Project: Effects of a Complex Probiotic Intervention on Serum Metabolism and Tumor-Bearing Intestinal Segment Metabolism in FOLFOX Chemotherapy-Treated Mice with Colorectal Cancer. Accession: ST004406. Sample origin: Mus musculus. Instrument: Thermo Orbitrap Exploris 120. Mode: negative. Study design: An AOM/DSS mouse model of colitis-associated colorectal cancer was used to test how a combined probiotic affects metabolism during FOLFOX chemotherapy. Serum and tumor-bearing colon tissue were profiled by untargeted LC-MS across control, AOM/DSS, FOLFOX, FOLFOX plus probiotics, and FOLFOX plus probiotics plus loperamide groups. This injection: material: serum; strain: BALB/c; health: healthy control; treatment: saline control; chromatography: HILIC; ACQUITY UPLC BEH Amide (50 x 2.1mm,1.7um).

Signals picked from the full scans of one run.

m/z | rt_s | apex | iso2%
361.026 | 225 | 2.6e4 | -
222.069 | 225 | 2.5e4 | -
297.279 | 225 | 2.4e4 | -
645.175 | 225 | 2.3e4 | -
137.024 | 225 | 2.3e4 | -
229.043 | 225 | 2.2e4 | -
311.294 | 225 | 2.1e4 | -
329.248 | 225 | 2.1e4 | -
110.024 | 225 | 2.0e4 | -
234.157 | 225 | 2.0e4 | -
193.035 | 226 | 6.6e5 | -
189.012 | 226 | 5.2e5 | -
131.034 | 226 | 4.3e5 | -
203.028 | 226 | 3.4e5 | -
299.096 | 226 | 2.2e5 | -
200.056 | 226 | 1.1e5 | -
297.243 | 226 | 1.1e5 | -
285.069 | 226 | 9.3e4 | -
249.015 | 226 | 7.3e4 | -
277.216 | 226 | 7.2e4 | -
253.055 | 226 | 7.1e4 | -
304.079 | 226 | 5.8e4 | -
206.021 | 226 | 5.8e4 | -
174.992 | 226 | 3.9e4 | -
199.170 | 226 | 3.4e4 | -
133.106 | 226 | 3.3e4 | -
437.290 | 226 | 3.2e4 | -
301.116 | 226 | 2.9e4 | -
246.013 | 226 | 2.6e4 | -
146.024 | 226 | 2.3e4 | -
231.035 | 226 | 2.3e4 | -
76.039 | 226 | 2.2e4 | -
209.045 | 226 | 2.0e4 | -
292.015 | 226 | 1.9e4 | -
188.056 | 227 | 4.5e5 | -
216.023 | 227 | 2.6e5 | -
201.996 | 227 | 2.2e5 | -
258.070 | 227 | 6.5e4 | -
278.012 | 227 | 5.9e4 | -
186.038 | 227 | 3.9e4 | -
239.039 | 227 | 3.5e4 | -
139.001 | 227 | 3.1e4 | -
271.227 | 227 | 2.0e4 | -
121.032 | 227 | 7.0e5 | -
413.052 | 227 | 4.9e4 | -
369.082 | 227 | 2.8e4 | -
220.007 | 227 | 2.5e4 | -
213.049 | 227 | 1.9e4 | -
142.050 | 228 | 6.9e4 | -
427.018 | 228 | 4.3e4 | -
495.055 | 228 | 3.8e4 | -
473.073 | 228 | 3.6e4 | -
331.049 | 228 | 3.4e4 | -
263.012 | 228 | 3.3e4 | -
661.040 | 228 | 2.1e4 | -
509.020 | 228 | 1.9e4 | -
214.048 | 229 | 7.7e5 | -
425.122 | 229 | 5.4e4 | -
299.025 | 229 | 5.1e4 | -
574.993 | 229 | 3.3e4 | -
469.029 | 229 | 2.8e4 | -
174.040 | 230 | 1.4e6 | -
259.018 | 230 | 2.4e4 | -
404.104 | 230 | 2.1e5 | -
401.129 | 230 | 5.7e4 | -
278.073 | 230 | 2.5e4 | -
367.104 | 231 | 3.2e5 | -
256.091 | 231 | 6.8e4 | -
342.139 | 231 | 3.4e4 | -
196.070 | 231 | 2.6e4 | -
442.079 | 231 | 2.5e4 | -
360.076 | 231 | 2.2e4 | -
524.082 | 231 | 2.1e4 | -
174.088 | 232 | 3.6e5 | -
259.065 | 232 | 1.4e5 | -
131.082 | 232 | 1.2e5 | -
146.045 | 233 | 7.9e5 | -
231.023 | 233 | 1.3e5 | -
237.037 | 233 | 8.8e4 | -
237.083 | 233 | 6.8e4 | -
250.030 | 233 | 5.6e4 | -
674.813 | 233 | 4.7e4 | -
256.044 | 233 | 4.6e4 | -
365.058 | 233 | 4.3e4 | -
332.033 | 233 | 3.7e4 | -
168.027 | 233 | 3.5e4 | -
335.079 | 233 | 3.4e4 | -
359.044 | 233 | 3.1e4 | -
414.036 | 233 | 2.9e4 | -
343.076 | 233 | 2.6e4 | -
365.104 | 233 | 2.4e4 | -
321.094 | 233 | 2.4e4 | -
338.047 | 233 | 2.4e4 | -
146.959 | 233 | 2.2e4 | -
416.178 | 234 | 4.4e4 | -
307.114 | 234 | 4.3e4 | -
146.972 | 234 | 2.2e4 | -
372.026 | 234 | 2.0e4 | -
300.085 | 237 | 4.4e5 | -
226.048 | 237 | 3.8e5 | -
